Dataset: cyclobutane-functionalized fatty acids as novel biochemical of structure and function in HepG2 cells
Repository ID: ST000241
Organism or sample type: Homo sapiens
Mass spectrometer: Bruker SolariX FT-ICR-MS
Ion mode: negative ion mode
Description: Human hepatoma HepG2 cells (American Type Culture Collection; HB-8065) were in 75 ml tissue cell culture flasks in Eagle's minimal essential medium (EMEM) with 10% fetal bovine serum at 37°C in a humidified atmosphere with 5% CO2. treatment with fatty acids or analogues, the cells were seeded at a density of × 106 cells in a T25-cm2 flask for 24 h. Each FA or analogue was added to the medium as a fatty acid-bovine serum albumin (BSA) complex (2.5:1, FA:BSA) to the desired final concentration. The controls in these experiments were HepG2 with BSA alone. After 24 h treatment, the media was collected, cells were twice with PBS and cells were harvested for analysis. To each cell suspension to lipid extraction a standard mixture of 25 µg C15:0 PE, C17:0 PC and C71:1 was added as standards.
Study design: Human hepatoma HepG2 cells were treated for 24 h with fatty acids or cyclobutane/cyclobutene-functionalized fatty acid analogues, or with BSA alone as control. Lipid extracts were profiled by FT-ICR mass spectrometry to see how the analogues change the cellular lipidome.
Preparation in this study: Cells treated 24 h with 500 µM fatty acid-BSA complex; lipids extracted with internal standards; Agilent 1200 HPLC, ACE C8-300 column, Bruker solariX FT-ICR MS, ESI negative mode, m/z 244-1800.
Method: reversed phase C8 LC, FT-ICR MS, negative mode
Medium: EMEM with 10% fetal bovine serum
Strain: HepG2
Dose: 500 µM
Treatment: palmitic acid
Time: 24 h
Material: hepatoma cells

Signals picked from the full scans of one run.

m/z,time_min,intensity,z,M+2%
740.467,26.12,1.7e5,1,-
665.523,26.13,8.7e5,1,-
749.555,26.13,3.7e5,-,-
729.511,26.13,3.7e5,-,-
740.542,26.13,2.0e5,1,-
808.492,26.13,1.8e5,-,-
370.270,26.13,1.8e5,2,-
752.344,26.15,7.7e5,1,-
1481.985,26.15,3.0e5,1,-
918.591,26.15,2.0e5,-,-
1371.011,26.15,2.0e5,-,-
917.586,26.15,1.9e5,-,-
740.507,26.16,1.2e7,1,11
246.851,26.16,7.3e5,3,-
1334.993,26.16,2.3e5,1,57
1362.008,26.16,1.6e5,-,-
728.508,26.18,9.2e5,-,-
1472.004,26.18,3.3e5,1,-
255.857,26.18,3.2e5,-,-
1507.998,26.19,6.6e5,1,-
962.650,26.19,2.2e5,-,-
1444.026,26.25,1.5e5,-,-
1018.673,26.27,2.0e5,1,-
777.511,26.28,2.1e5,-,-
800.606,26.28,1.8e5,-,-
258.858,26.31,2.8e5,-,-
1050.697,26.31,1.7e5,-,-
1498.013,26.33,8.4e5,-,-
1469.042,26.33,3.6e5,1,59
1560.024,26.33,2.4e5,-,-
1549.030,26.33,1.4e5,-,-
1500.021,26.34,4.2e5,-,-
1537.026,26.34,3.9e5,-,-
792.535,26.36,1.4e6,1,17
766.522,26.37,2.9e7,1,11
1534.017,26.37,1.9e6,1,52
255.523,26.37,1.8e6,3,-
834.506,26.37,4.5e5,1,-
258.858,26.37,2.8e5,-,-
383.265,26.37,2.5e5,2,-
153.316,26.37,2.0e5,-,-
511.402,26.37,1.4e5,3,-
383.278,26.39,4.1e5,2,-
1561.026,26.39,2.1e5,-,-
1548.028,26.39,1.7e5,-,-
829.514,26.39,1.7e5,-,-
1524.033,26.40,4.6e5,1,-
773.563,26.40,1.4e5,-,-
1499.016,26.42,8.4e5,-,-
767.478,26.42,1.5e5,-,-
255.523,26.45,1.2e6,3,-
1483.999,26.45,3.1e5,-,-
1510.012,26.46,3.7e5,-,-
856.629,26.46,1.4e5,-,-
691.538,26.48,2.2e5,1,-
1485.003,26.51,2.9e5,-,-
247.522,26.52,4.3e5,-,-
1479.045,26.52,1.9e5,-,-
856.585,26.54,3.1e5,-,-
1511.018,26.54,2.9e5,-,-
818.550,26.54,1.4e5,-,-
238.850,26.55,5.5e5,-,-
1194.729,26.55,4.3e5,1,33
258.858,26.55,3.8e5,-,-
691.497,26.57,2.9e5,-,-
786.510,26.58,1.5e5,-,-
1032.688,26.60,2.4e6,1,23
247.522,26.60,8.6e5,-,-
742.482,26.60,2.7e5,-,-
986.685,26.60,1.5e5,-,-
638.561,26.61,5.9e5,1,-
690.590,26.61,5.7e5,1,-
690.494,26.61,5.7e5,-,-
1704.157,26.61,2.1e5,1,84
1168.715,26.61,1.7e5,-,-
668.543,26.61,1.6e5,-,-
1006.674,26.63,1.7e6,1,29
717.495,26.63,4.6e5,-,-
664.576,26.64,5.5e5,1,-
1460.007,26.66,1.3e6,-,-
788.526,26.66,8.4e5,1,-
1435.994,26.66,2.7e5,1,-
717.536,26.66,2.3e5,-,-
784.493,26.66,2.2e5,-,-
742.475,26.66,2.2e5,-,-
1419.030,26.66,1.8e5,1,58
1679.156,26.66,1.7e5,-,-
716.508,26.67,1.7e7,1,10
238.850,26.67,1.0e6,3,-
1475.023,26.67,8.4e5,-,-
1449.009,26.67,7.1e5,-,-
641.524,26.67,5.9e5,1,-
755.526,26.67,4.1e5,-,-
811.511,26.67,1.4e5,-,-
742.523,26.69,2.0e7,1,12
247.522,26.69,1.2e6,3,-
870.645,26.69,1.1e6,1,-
667.539,26.69,3.6e5,-,-
371.278,26.69,2.8e5,2,-
371.265,26.69,1.8e5,2,-
